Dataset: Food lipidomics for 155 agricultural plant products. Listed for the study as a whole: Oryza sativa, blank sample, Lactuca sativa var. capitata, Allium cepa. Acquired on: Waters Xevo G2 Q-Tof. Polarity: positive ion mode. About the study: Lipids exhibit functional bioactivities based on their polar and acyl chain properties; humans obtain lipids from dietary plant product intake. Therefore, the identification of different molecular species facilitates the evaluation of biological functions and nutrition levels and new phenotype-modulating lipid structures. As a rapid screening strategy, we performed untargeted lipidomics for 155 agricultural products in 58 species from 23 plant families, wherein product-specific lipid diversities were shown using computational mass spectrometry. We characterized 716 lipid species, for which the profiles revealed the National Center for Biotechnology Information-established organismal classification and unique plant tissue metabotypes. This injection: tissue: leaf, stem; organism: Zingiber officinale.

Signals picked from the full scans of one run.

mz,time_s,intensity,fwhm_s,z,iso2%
1473.9817,434,4.3e2,4,-,-
736.6837,434,1.2e3,2,-,-
594.4824,434,1.0e3,6,-,-
169.1347,434,8.6e2,5,-,-
1471.0401,434,6.8e2,2,-,-
912.7246,434,4.2e2,2,-,-
871.5722,435,1.6e3,15,-,-
594.4744,435,1.0e3,5,-,-
894.5376,435,5.0e2,1,1,-
1083.7864,435,3.3e2,2,-,-
783.5716,435,6.7e2,2,-,-
171.1487,435,4.5e2,4,-,-
338.3401,435,4.0e2,10,-,-
560.5502,435,3.4e2,2,-,-
1471.0058,435,1.1e3,2,-,-
737.6795,435,6.3e2,4,-,-
1064.8817,435,5.5e2,1,-,-
900.7228,435,3.8e2,2,1,-
886.6957,435,3.4e2,3,-,-
699.6470,435,3.3e2,2,-,-
170.1289,436,9.2e2,20,-,-
595.4780,436,7.8e2,1,-,-
714.6467,436,7.1e2,2,-,-
716.5198,436,5.8e2,3,-,-
815.7026,436,3.3e2,4,-,-
1067.8113,436,5.4e2,3,1,-
129.1028,436,5.3e2,7,-,-
715.6643,436,3.1e2,3,-,-
760.5788,436,4.3e2,2,-,-
652.4022,436,7.7e2,5,-,-
692.6485,436,7.4e2,1,-,-
782.5639,436,6.3e2,2,-,-
533.5363,436,3.5e2,2,-,-
741.6188,437,4.6e2,2,-,-
980.2493,437,3.7e2,4,-,-
981.2796,437,1.2e3,4,1,58
840.6977,437,7.4e2,5,-,-
980.2829,437,6.5e2,5,-,-
693.6797,437,4.8e2,5,-,-
139.1495,438,8.7e2,4,-,-
